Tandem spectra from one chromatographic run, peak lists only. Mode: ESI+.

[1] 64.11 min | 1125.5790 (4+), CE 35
MZ	RA
1536.1731	1.00
1535.2773	0.55
1427.5756	0.06
1380.0594	0.10
1024.2864	0.20
714.6779	0.19
713.7002	0.19
657.1646	0.11
656.2670	0.04
600.3799	0.06

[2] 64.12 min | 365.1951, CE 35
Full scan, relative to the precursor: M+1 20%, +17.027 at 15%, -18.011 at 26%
MZ	RA
347.1124	1.00
329.1313	0.03

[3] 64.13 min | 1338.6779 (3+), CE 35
MZ	RA
1634.1332	1.00
1633.3463	0.40
1491.1410	0.80
1490.2795	0.25
1433.9203	0.43
1384.5072	0.20
1383.6664	0.61
1249.6228	0.07
1228.1127	0.10
1139.0902	0.08

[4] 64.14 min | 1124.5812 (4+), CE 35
MZ	RA
1592.3816	0.07
1536.1224	0.27
1535.1947	1.00
1425.8929	0.08
1379.1017	0.10
1378.2936	0.11
1023.8636	0.17
714.4031	0.13
713.4803	0.11
656.8383	0.12

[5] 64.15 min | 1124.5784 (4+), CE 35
MZ	RA
1536.4332	0.74
1535.5480	1.00
1429.2391	0.07
1427.8351	0.09
1380.1267	0.20
1024.3625	0.30
870.8328	0.10
714.1572	0.32
657.0798	0.17
600.2007	0.13

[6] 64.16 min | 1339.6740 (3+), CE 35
MZ	RA
1707.9465	0.06
1634.0204	1.00
1541.1505	0.07
1491.1023	0.60
1490.2975	0.20
1433.9073	0.31
1384.0835	0.52
1383.3000	0.20
1249.5896	0.07
1017.4440	0.07

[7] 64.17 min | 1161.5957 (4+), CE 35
MZ	RA
1485.3389	0.18
1435.1228	0.35
1434.2465	0.26
1385.1107	0.79
1349.7180	0.33
1348.7877	1.00
973.3268	0.38
936.2672	0.18
887.7008	0.20
886.7040	0.44

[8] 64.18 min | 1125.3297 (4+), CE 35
MZ	RA
1536.1635	0.46
1535.3929	1.00
1534.7673	0.31
1379.5643	0.28
1024.1993	0.18
714.5815	0.25
713.8047	0.22
657.7375	0.08
657.0927	0.17
600.1675	0.08

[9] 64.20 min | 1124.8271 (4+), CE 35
MZ	RA
1591.5802	0.16
1535.8717	0.27
1534.8693	1.00
1533.8347	0.19
1378.8270	0.18
1249.0986	0.14
1023.8589	0.46
714.0223	0.22
713.2673	0.41
704.8206	0.17

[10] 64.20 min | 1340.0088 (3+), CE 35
MZ	RA
1708.2241	0.10
1634.4005	1.00
1633.3252	0.19
1491.5942	0.40
1490.8510	0.45
1434.4865	0.20
1433.6351	0.17
1384.5021	0.37
1383.6808	0.41
1227.4648	0.10

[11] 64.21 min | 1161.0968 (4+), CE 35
MZ	RA
1486.1782	0.23
1436.2924	0.29
1435.2756	0.28
1385.7738	0.69
1350.4009	0.45
1349.6069	1.00
973.2837	0.29
937.7483	0.30
887.7126	0.30
836.8901	0.25

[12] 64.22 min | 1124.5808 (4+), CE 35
MZ	RA
1592.5508	0.23
1536.2950	0.22
1535.3116	1.00
1534.6180	0.75
1426.9108	0.12
1379.7657	0.19
1379.0358	0.22
1024.4430	0.30
1023.5472	0.42
714.1365	0.37

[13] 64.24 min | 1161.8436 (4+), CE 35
MZ	RA
1485.3566	0.28
1435.1981	0.26
1385.8870	0.23
1384.9406	0.27
1349.4377	1.00
973.4774	0.31
937.5364	0.20
936.7637	0.13
887.6305	0.18
837.2145	0.13

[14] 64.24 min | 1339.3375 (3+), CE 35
MZ	RA
1707.7473	0.08
1633.6327	1.00
1490.7596	0.54
1490.0238	0.16
1434.3800	0.08
1433.5692	0.23
1384.4219	0.11
1383.6027	0.49
1382.9597	0.08
1249.6664	0.09

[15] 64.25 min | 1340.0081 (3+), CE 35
MZ	RA
1708.8177	0.10
1634.6720	0.65
1633.9049	0.90
1491.2600	1.00
1490.3104	0.20
1434.5527	0.26
1433.7018	0.30
1384.0656	0.95
1383.2467	0.11
1227.3679	0.14

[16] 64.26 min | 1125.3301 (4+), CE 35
MZ	RA
1592.4626	0.09
1536.5725	0.15
1535.6708	1.00
1534.8719	0.37
1379.2423	0.11
1023.8765	0.41
714.5464	0.15
713.7200	0.11
705.6890	0.10
656.6364	0.13

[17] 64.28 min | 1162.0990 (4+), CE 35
MZ	RA
1436.0621	0.62
1435.2390	0.45
1386.0437	0.68
1385.2814	0.40
1350.5322	0.79
1349.7914	0.90
1349.0829	1.00
973.1437	0.97
937.3383	0.58
887.3818	0.46

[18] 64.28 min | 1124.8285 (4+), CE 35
MZ	RA
1592.3778	0.15
1535.1443	1.00
1534.1361	0.38
1427.1212	0.08
1061.3867	0.20
1026.1672	0.08
714.3846	0.07
713.3673	0.14
656.2171	0.12
599.5946	0.11

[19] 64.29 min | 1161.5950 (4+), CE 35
MZ	RA
1484.4587	0.36
1435.4200	0.79
1434.7130	1.00
1385.7798	0.63
1384.8857	0.37
1349.2042	0.97
1348.4674	0.34
973.1019	0.57
836.7291	0.47
695.0881	0.50

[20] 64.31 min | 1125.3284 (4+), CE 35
MZ	RA
1592.7402	0.28
1536.6105	0.13
1535.9917	0.70
1535.2639	1.00
1024.0105	0.17
714.0206	0.36
705.2915	0.10
657.2490	0.11
656.3727	0.13
648.4794	0.11

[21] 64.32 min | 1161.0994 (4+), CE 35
MZ	RA
1599.0616	0.32
1485.5544	0.51
1435.5229	0.46
1434.5177	0.83
1384.9501	0.69
1349.5337	0.84
1348.6791	1.00
973.4652	0.36
972.6136	0.54
878.1061	0.28

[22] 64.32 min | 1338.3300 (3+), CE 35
MZ	RA
1707.7565	0.14
1634.1179	1.00
1633.2124	0.26
1491.1195	0.72
1490.2944	0.33
1433.9781	0.34
1433.1682	0.11
1383.8409	0.72
1382.6884	0.10
1035.5028	0.06

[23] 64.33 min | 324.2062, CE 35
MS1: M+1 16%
MZ	RA
268.2053	1.00

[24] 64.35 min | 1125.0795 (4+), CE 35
MZ	RA
1592.2968	0.11
1536.2396	0.31
1535.2194	1.00
1534.3739	0.35
1428.7416	0.13
1379.0815	0.29
1023.6555	0.30
714.5382	0.13
713.6438	0.09
656.6660	0.19

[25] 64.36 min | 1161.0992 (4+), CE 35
MZ	RA
1485.5178	0.35
1435.4731	0.45
1385.7296	0.36
1384.7780	0.16
1350.6129	0.18
1349.8992	0.54
1349.1385	1.00
973.3158	0.46
972.3253	0.14
936.9994	0.48

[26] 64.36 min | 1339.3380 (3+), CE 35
MZ	RA
1707.6334	0.13
1634.1140	0.68
1633.3760	0.82
1490.5850	1.00
1434.0494	0.28
1433.3167	0.22
1384.5287	0.14
1383.7990	0.35
1383.1484	0.45
1227.4152	0.14

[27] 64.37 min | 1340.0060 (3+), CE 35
MZ	RA
1635.0557	0.22
1634.2211	1.00
1633.4637	0.14
1492.1318	0.21
1491.3057	0.45
1490.6289	0.32
1434.4558	0.33
1433.6049	0.15
1384.5326	0.38
1383.8239	0.37

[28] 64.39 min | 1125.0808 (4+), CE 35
MZ	RA
1536.0050	0.20
1535.0277	1.00
1427.5128	0.07
1224.6361	0.07
1062.0076	0.08
1023.8760	0.25
1012.1016	0.09
714.0084	0.24
713.2958	0.14
600.2511	0.13

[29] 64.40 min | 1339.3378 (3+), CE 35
MZ	RA
1634.1029	0.68
1633.3347	1.00
1490.9547	0.53
1490.1627	0.42
1433.9879	0.32
1433.0685	0.35
1383.9362	0.42
1383.1555	0.57
1226.9854	0.14
1017.4575	0.12

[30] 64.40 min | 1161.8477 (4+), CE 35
MZ	RA
1485.3503	0.23
1435.2072	0.40
1385.1721	0.44
1350.2531	0.27
1349.3308	1.00
1348.5741	0.20
973.4634	0.23
972.6682	0.21
887.0641	0.21
837.0862	0.35

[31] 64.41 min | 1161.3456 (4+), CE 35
MZ	RA
1444.7507	0.54
1435.1281	0.71
1384.9583	0.66
1384.0865	0.66
1349.0300	0.93
1347.9135	0.50
972.7188	0.82
885.9880	0.40
802.0286	0.40
780.2584	1.00

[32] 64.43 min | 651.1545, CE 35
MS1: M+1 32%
MZ	RA
633.3069	0.03
565.2088	0.06
519.1722	0.60
433.1540	0.05
271.0933	1.00

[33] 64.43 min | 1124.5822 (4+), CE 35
MZ	RA
1536.6368	0.39
1535.8002	1.00
1535.1201	0.80
1379.8700	0.18
1379.0647	0.23
1024.4258	0.26
1023.6152	0.25
714.2153	0.25
704.6163	0.18
657.0486	0.13

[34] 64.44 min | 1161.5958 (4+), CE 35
MZ	RA
1542.5604	0.16
1485.2601	0.45
1469.0966	0.17
1435.6727	0.18
1434.4706	0.33
1384.9805	0.42
1349.5219	1.00
1348.7324	0.86
973.7913	0.15
973.0613	0.26

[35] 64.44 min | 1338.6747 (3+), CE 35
MZ	RA
1707.4427	0.09
1634.1783	1.00
1633.3466	0.43
1490.9087	0.76
1489.9791	0.11
1434.4319	0.10
1433.5825	0.33
1384.4788	0.23
1383.7168	0.59
1227.8695	0.10

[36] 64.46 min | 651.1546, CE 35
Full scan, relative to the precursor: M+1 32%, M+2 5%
MZ	RA
565.1470	0.05
519.2123	0.58
475.0919	0.03
433.0922	0.05
271.0724	1.00

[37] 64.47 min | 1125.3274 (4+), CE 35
MZ	RA
1535.6443	1.00
1534.7618	0.12
1428.1093	0.05
1427.1147	0.07
1379.7223	0.08
1062.0413	0.07
1023.9878	0.17
714.5769	0.15
713.7386	0.21
656.6289	0.08

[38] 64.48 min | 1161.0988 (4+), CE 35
MZ	RA
1541.7902	0.37
1485.5496	0.27
1484.8212	0.21
1434.8694	0.25
1385.2456	0.37
1349.8451	0.35
1349.0917	1.00
972.7751	0.22
915.5634	0.21
780.3665	0.18

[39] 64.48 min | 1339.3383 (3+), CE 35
MZ	RA
1634.0673	0.59
1633.3406	1.00
1491.1210	0.73
1490.2767	0.58
1433.6962	0.34
1432.9708	0.17
1383.6611	0.75
1382.8873	0.19
1249.5300	0.19
1226.9110	0.16

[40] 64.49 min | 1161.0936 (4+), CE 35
MZ	RA
1542.6193	0.18
1485.6223	0.25
1436.1041	0.32
1386.0428	0.46
1385.1956	0.27
1349.8895	1.00
973.3373	0.40
937.3386	0.15
887.6091	0.22
837.1296	0.18

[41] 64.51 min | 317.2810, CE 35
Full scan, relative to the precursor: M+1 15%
MZ	RA
299.3464	1.00
263.2790	0.08
251.2841	0.04

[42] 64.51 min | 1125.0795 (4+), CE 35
MZ	RA
1592.6884	0.09
1536.0331	0.39
1535.3021	1.00
1534.4402	0.23
1088.6888	0.09
1023.8228	0.12
869.8741	0.14
714.4503	0.09
713.6824	0.28
599.3507	0.14

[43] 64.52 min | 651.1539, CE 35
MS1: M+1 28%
MZ	RA
633.4395	0.03
565.2573	0.06
519.1811	0.65
475.1533	0.05
433.1298	0.05
271.0713	1.00

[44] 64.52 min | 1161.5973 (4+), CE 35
MZ	RA
1542.3093	0.36
1436.3342	0.31
1434.6716	0.41
1385.4734	0.57
1349.6986	0.38
1349.0693	1.00
1348.2172	0.30
1005.9866	0.37
973.3643	0.60
836.8948	0.72

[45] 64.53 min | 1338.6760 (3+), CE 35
MZ	RA
1635.8403	0.10
1634.6884	1.00
1633.7872	0.19
1620.7314	0.11
1491.9382	0.27
1491.2014	0.47
1434.9612	0.15
1434.1650	0.19
1384.9703	0.25
1384.1908	0.48

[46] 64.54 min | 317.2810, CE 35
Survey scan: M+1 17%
MZ	RA
299.3038	1.00
281.3183	0.69
263.2850	0.09
245.2151	0.03

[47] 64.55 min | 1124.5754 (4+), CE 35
MZ	RA
1536.0900	0.27
1535.4316	1.00
1534.7592	0.69
1427.9547	0.20
1426.6027	0.15
1379.2637	0.19
1023.7803	0.55
714.0229	0.32
656.9843	0.14
656.0659	0.13

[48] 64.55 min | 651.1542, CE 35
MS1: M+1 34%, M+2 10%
MZ	RA
565.0616	0.05
519.2222	0.65
475.2147	0.04
433.1946	0.06
271.0610	1.00

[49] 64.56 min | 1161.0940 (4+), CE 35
MZ	RA
1485.1049	0.36
1435.6970	0.56
1434.7877	0.46
1386.0706	0.27
1385.0897	0.40
1349.4482	1.00
1348.6847	0.39
973.7604	0.37
972.8147	0.31
837.4131	0.40

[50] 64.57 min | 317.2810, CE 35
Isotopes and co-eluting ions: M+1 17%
MZ	RA
300.2792	1.00
299.2794	0.67
282.3018	0.71
281.3275	0.41
264.2762	0.10
263.2641	0.04
252.2303	0.03

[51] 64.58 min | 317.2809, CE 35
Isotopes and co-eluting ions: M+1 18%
MZ	RA
299.3080	1.00
281.2758	0.62
269.3284	0.03
263.3066	0.08
251.2040	0.04

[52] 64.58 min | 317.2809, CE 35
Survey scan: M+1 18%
MZ	RA
300.3072	0.95
299.3263	1.00
282.3019	0.68
281.3002	0.55
263.2470	0.09
246.2884	0.04

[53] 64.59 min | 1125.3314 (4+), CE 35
MZ	RA
1536.4645	0.24
1535.7354	1.00
1534.9086	0.28
1379.8784	0.09
1379.0798	0.07
1024.2693	0.23
870.5934	0.09
714.4774	0.08
713.7671	0.09
705.3231	0.08

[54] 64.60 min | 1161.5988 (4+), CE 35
MZ	RA
1484.8762	0.51
1434.6625	0.26
1385.0121	0.57
1349.5887	1.00
1348.8363	0.79
973.6274	0.32
973.0017	0.33
938.0768	0.28
937.0057	0.34
886.7765	0.33

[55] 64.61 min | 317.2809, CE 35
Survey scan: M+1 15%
MZ	RA
299.3698	1.00
281.2775	0.73
263.2183	0.08
251.2201	0.05
233.2361	0.03

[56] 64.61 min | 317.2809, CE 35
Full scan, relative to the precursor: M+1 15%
MZ	RA
300.3090	1.00
299.3225	0.81
282.3090	0.66
281.3373	0.42
264.2799	0.07
263.2532	0.07
251.2794	0.04

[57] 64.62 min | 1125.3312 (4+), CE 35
MZ	RA
1593.1841	0.05
1536.5853	0.27
1535.5245	1.00
1379.7068	0.11
1024.3213	0.21
714.5623	0.13
713.6876	0.05
657.3674	0.08
656.3936	0.05
647.8429	0.09

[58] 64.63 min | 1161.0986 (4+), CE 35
MZ	RA
1542.6630	0.35
1435.0811	0.54
1386.1488	0.19
1385.1382	0.46
1349.9459	1.00
1349.2567	0.78
1348.4724	0.23
973.2871	0.48
887.0031	0.26
837.8176	0.19

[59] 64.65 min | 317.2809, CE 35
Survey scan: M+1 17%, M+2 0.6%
MZ	RA
299.2997	1.00
281.3167	0.73
263.2808	0.07

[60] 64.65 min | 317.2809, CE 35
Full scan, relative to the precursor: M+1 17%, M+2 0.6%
MZ	RA
300.2766	1.00
299.3202	0.94
282.3127	0.71
281.3031	0.49
263.2262	0.08
252.2314	0.04

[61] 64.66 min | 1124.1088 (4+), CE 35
MZ	RA
1592.2394	0.13
1536.2473	0.14
1535.3832	1.00
1534.4751	0.54
1426.9109	0.22
1379.0522	0.27
1023.9812	0.52
819.4821	0.11
714.1808	0.59
600.2994	0.16

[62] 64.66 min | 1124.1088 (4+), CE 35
MZ	RA
1592.8102	0.08
1536.2843	1.00
1535.4131	0.45
1380.1222	0.19
1379.4056	0.12
1062.2493	0.07
1024.1215	0.14
714.5676	0.13
713.7059	0.20
657.1218	0.32

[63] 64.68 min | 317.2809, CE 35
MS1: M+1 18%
MZ	RA
299.3572	1.00
263.2531	0.07

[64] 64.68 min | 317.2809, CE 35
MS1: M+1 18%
MZ	RA
300.3086	1.00
299.2794	0.59
282.2849	0.68
281.3400	0.34
264.3297	0.10

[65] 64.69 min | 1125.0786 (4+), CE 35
MZ	RA
1536.1671	0.26
1535.2841	1.00
1534.2108	0.08
1106.4427	0.12
1061.5107	0.06
1023.5946	0.09
713.8541	0.16
657.7002	0.09
647.9158	0.07
599.2528	0.09

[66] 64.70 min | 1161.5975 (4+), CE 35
MZ	RA
1485.6405	0.32
1484.6991	0.31
1435.5302	0.34
1385.1530	0.30
1350.2463	0.29
1349.3417	1.00
1348.6954	0.65
972.8728	0.81
937.3959	0.28
886.6562	0.38

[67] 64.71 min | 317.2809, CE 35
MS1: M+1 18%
MZ	RA
299.2885	1.00
281.2778	0.62
263.2502	0.10
251.2262	0.05

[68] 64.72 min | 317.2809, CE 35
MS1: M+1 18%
MZ	RA
300.2745	1.00
299.2962	0.78
281.3191	0.43
270.3112	0.03
264.2560	0.09
263.3232	0.05

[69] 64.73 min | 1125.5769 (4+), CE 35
MZ	RA
1536.0715	1.00
1534.9368	0.14
1427.9393	0.07
1379.7157	0.14
1024.9058	0.10
1024.2438	0.07
714.6134	0.15
713.8825	0.21
705.3573	0.05
657.0702	0.13

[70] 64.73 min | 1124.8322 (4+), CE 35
MZ	RA
1535.7623	0.29
1535.0081	0.66
1534.3489	1.00
1379.7747	0.20
1106.2543	0.15
1023.8208	0.39
986.4375	0.21
705.0948	0.26
657.2889	0.52
648.5875	0.21

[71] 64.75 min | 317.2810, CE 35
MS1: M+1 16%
MZ	RA
299.3614	1.00
281.2783	0.64
263.3261	0.08
251.1768	0.04
245.2961	0.03

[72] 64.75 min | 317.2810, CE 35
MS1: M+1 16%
MZ	RA
300.2775	1.00
299.3316	0.49
282.3279	0.63
281.3223	0.29
264.3058	0.08
263.2828	0.03
252.2089	0.04

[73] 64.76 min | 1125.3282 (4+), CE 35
MZ	RA
1536.6552	0.30
1535.9427	0.79
1535.1315	1.00
1379.5470	0.10
1061.6627	0.17
1024.8062	0.12
1023.6606	0.25
714.1400	0.32
713.3203	0.16
655.2611	0.08

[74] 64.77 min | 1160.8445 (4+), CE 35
MZ	RA
1485.3368	0.40
1435.2604	0.44
1386.0922	0.20
1385.1405	0.35
1349.8392	0.50
1349.1647	1.00
973.7897	0.21
973.1255	0.38
937.5308	0.22
887.7029	0.21

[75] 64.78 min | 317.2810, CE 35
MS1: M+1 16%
MZ	RA
299.3082	1.00
281.2623	0.58
263.2649	0.08

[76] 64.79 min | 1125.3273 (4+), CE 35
MZ	RA
1536.7699	0.13
1536.0234	0.45
1535.2274	1.00
1379.3124	0.37
1024.1967	0.35
1013.7568	0.10
870.9498	0.09
714.3008	0.21
713.3867	0.11
657.0590	0.25

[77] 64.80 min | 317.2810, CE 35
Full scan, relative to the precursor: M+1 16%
MZ	RA
300.2775	1.00
299.2616	0.17
281.2753	0.10
270.1562	0.03
264.2277	0.07
246.2821	0.04

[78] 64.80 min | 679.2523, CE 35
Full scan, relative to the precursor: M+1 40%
MZ	RA
662.4893	0.13
661.4201	1.00
660.4230	0.12
650.4217	0.05
649.3964	0.37
648.3589	0.89
647.3572	0.46
646.2344	0.05
620.3220	0.08
561.3416	0.07

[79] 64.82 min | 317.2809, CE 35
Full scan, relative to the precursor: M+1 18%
MZ	RA
299.2593	1.00
263.2615	0.09
251.2208	0.04

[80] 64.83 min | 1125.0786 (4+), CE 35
MZ	RA
1536.8950	0.08
1535.9407	0.13
1535.1847	1.00
1427.8622	0.09
1426.8624	0.13
1378.8483	0.11
1099.5437	0.09
1061.8347	0.42
1023.7476	0.33
713.5966	0.22

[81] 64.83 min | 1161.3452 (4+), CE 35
MZ	RA
1485.7245	0.32
1435.6512	0.32
1385.9681	0.46
1350.0067	1.00
1349.3071	0.58
973.1732	0.59
937.8689	0.24
936.9801	0.15
887.0809	0.23
837.4056	0.23

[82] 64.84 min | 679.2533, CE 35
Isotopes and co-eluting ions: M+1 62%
MZ	RA
662.4382	0.16
661.4120	1.00
660.3986	0.13
649.3434	0.32
648.4089	0.85
647.4107	0.44
646.3502	0.06
620.3608	0.12
561.3192	0.04

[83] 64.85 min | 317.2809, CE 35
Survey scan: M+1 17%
MZ	RA
299.2797	1.00
281.3462	0.61
251.2308	0.04
245.2843	0.03

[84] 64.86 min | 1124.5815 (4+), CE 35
MZ	RA
1535.6403	1.00
1534.7859	0.58
1485.5820	0.12
1426.9904	0.17
1380.0863	0.12
1379.1752	0.13
1106.4255	0.18
1023.8900	0.67
713.8809	0.18
590.9452	0.16

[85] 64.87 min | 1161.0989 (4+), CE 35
MZ	RA
1542.1776	0.28
1485.5201	0.34
1436.0292	0.47
1435.2496	0.72
1385.1512	0.61
1350.4053	0.43
1349.5282	1.00
1348.7292	0.55
972.8608	0.32
837.0612	0.29

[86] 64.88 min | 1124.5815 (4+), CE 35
MZ	RA
1593.3834	0.07
1537.0472	0.08
1536.1652	1.00
1535.4127	0.55
1380.5167	0.06
1379.6244	0.15
1024.5527	0.14
714.5262	0.33
713.8159	0.15
657.2352	0.15

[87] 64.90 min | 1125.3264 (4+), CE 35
MZ	RA
1536.5165	0.19
1535.7146	1.00
1534.9008	0.29
1426.7122	0.10
1379.9833	0.07
1379.1344	0.12
1024.0486	0.35
714.2366	0.35
705.4725	0.08
656.4548	0.09

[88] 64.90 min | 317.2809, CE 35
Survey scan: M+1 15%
MZ	RA
299.2987	1.00
281.2507	0.67
263.2952	0.08
251.2403	0.04

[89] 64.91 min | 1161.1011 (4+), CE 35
MZ	RA
1485.7001	0.15
1484.9258	0.30
1385.0392	0.52
1350.0348	0.17
1349.1567	1.00
972.7816	0.51
937.1962	0.22
916.0734	0.40
836.8954	0.16
836.0709	0.21

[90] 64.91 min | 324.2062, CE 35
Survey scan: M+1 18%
MZ	RA
268.1518	1.00
212.1026	0.03

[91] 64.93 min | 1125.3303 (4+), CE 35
MZ	RA
1535.9935	1.00
1535.1479	0.94
1379.8207	0.11
1379.0200	0.13
1083.6552	0.09
1024.1116	0.19
713.9664	0.17
705.0623	0.09
656.7318	0.17
599.9786	0.11

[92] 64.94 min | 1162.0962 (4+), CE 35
MZ	RA
1485.5404	0.33
1436.6027	0.33
1435.6573	0.59
1385.9808	0.58
1349.8898	1.00
1349.1204	0.59
973.3890	0.72
937.8073	0.33
887.4368	0.26
837.4692	0.30

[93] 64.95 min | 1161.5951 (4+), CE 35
MZ	RA
1434.9897	0.46
1385.8354	0.16
1385.0436	0.16
1349.8671	0.15
1349.1249	1.00
972.7024	0.42
948.7654	0.19
936.4896	0.17
922.9548	0.13
916.1572	0.17

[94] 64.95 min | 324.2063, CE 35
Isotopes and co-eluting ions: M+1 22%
MZ	RA
268.1613	1.00

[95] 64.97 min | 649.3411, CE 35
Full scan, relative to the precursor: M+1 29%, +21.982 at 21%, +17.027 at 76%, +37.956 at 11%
MZ	RA
631.1661	0.28
630.2182	0.07
617.3503	0.91
616.2593	1.00
615.2338	0.07
613.0874	0.06
603.4816	0.07
495.2950	0.13
483.3113	0.09
463.4543	0.09

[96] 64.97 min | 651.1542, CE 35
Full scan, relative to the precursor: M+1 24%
MZ	RA
565.1506	0.07
519.1617	0.58
475.1133	0.04
433.2759	0.04
271.1238	1.00

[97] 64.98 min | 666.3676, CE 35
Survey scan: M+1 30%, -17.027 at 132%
MZ	RA
648.3463	0.54
647.4725	0.20
634.1687	1.00
631.3719	0.29
630.6725	0.22
590.4550	0.19
583.6323	0.21
486.7402	0.22
469.3721	0.47
325.2305	0.37

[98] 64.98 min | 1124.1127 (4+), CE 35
MZ	RA
1536.0376	1.00
1535.0978	0.85
1427.7870	0.16
1062.0315	0.19
1024.9100	0.18
1023.9069	0.52
714.7281	0.27
713.9152	0.20
704.7639	0.25
657.3751	0.22

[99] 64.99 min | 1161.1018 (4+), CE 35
MZ	RA
1486.2980	0.35
1485.0970	0.36
1435.4460	0.99
1385.8795	0.45
1385.0410	0.39
1349.7615	1.00
1349.0553	0.68
973.0797	0.46
936.7710	0.42
887.2947	0.94

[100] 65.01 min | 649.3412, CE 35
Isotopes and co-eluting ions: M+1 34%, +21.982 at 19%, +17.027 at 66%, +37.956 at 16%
MZ	RA
631.5305	0.26
630.5836	0.11
617.3568	1.00
616.3299	0.99
615.4008	0.07
605.3738	0.07
603.1572	0.06
507.5970	0.06
495.3744	0.09
483.3646	0.22

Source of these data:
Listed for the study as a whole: Petroselinum crispum, blank sample
Acquired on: LTQ-FT (Thermo Fisher Scientific)
This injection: tissue: shoot; cultivar: Paramount; organism: Petroselinum crispum; treatment: cultivation shelf grown, 15N labeled
Project: LC-MS analysis of parsley
